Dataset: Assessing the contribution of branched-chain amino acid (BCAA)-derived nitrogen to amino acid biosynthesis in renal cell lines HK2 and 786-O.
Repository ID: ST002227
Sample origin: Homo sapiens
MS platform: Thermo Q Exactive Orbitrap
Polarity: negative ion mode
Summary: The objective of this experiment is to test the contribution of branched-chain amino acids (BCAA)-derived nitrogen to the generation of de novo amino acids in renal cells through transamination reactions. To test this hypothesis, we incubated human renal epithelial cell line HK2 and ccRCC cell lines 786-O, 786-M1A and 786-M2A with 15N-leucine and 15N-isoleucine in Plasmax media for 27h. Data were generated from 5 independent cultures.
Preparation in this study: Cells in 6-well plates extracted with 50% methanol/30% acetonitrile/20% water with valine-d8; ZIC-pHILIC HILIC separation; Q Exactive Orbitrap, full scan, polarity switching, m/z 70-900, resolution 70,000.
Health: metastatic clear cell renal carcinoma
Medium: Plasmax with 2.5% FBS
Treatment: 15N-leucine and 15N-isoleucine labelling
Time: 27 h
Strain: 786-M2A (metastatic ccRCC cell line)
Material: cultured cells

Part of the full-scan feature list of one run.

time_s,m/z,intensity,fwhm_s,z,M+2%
368,134.894,3.4e6,18,-,-
370,96.969,8.8e6,5,-,-
371,94.980,4.3e6,58,-,-
372,136.891,1.1e6,21,-,-
377,114.056,9.6e6,21,-,-
380,96.969,1.3e7,10,-,-
381,94.925,1.5e6,15,-,-
381,93.034,1.5e6,6,-,-
382,237.124,3.6e6,35,1,2
382,135.029,1.9e6,21,-,-
383,134.894,3.7e6,21,-,-
385,92.928,2.4e6,19,-,-
385,273.100,1.0e6,29,1,-
387,135.029,2.1e6,6,-,-
387,115.076,1.8e6,13,-,-
387,93.034,1.4e6,6,-,-
388,96.969,1.6e7,23,-,-
391,208.934,2.8e7,18,-,-
391,96.970,1.3e7,8,-,-
391,210.931,1.2e7,18,1,6
391,209.933,2.9e6,18,1,36
392,286.911,6.5e6,21,-,-
392,172.957,2.0e6,35,-,-
393,94.925,4.9e6,9,-,-
393,288.908,2.6e6,25,-,-
393,336.898,1.3e6,23,1,13
396,232.924,2.4e6,51,-,-
396,93.034,1.3e6,11,-,-
397,92.928,7.1e6,11,-,-
398,252.941,1.1e6,43,-,-
400,312.908,3.0e6,47,1,43
401,198.954,1.6e6,42,-,-
402,115.076,1.5e6,9,-,-
406,332.915,1.4e6,43,1,9
411,330.918,3.2e6,43,-,-
413,258.920,1.0e6,41,-,-
418,115.076,1.3e6,13,-,-
419,96.969,1.7e7,20,-,-
424,96.969,1.8e7,14,-,-
424,98.967,7.2e6,69,1,1
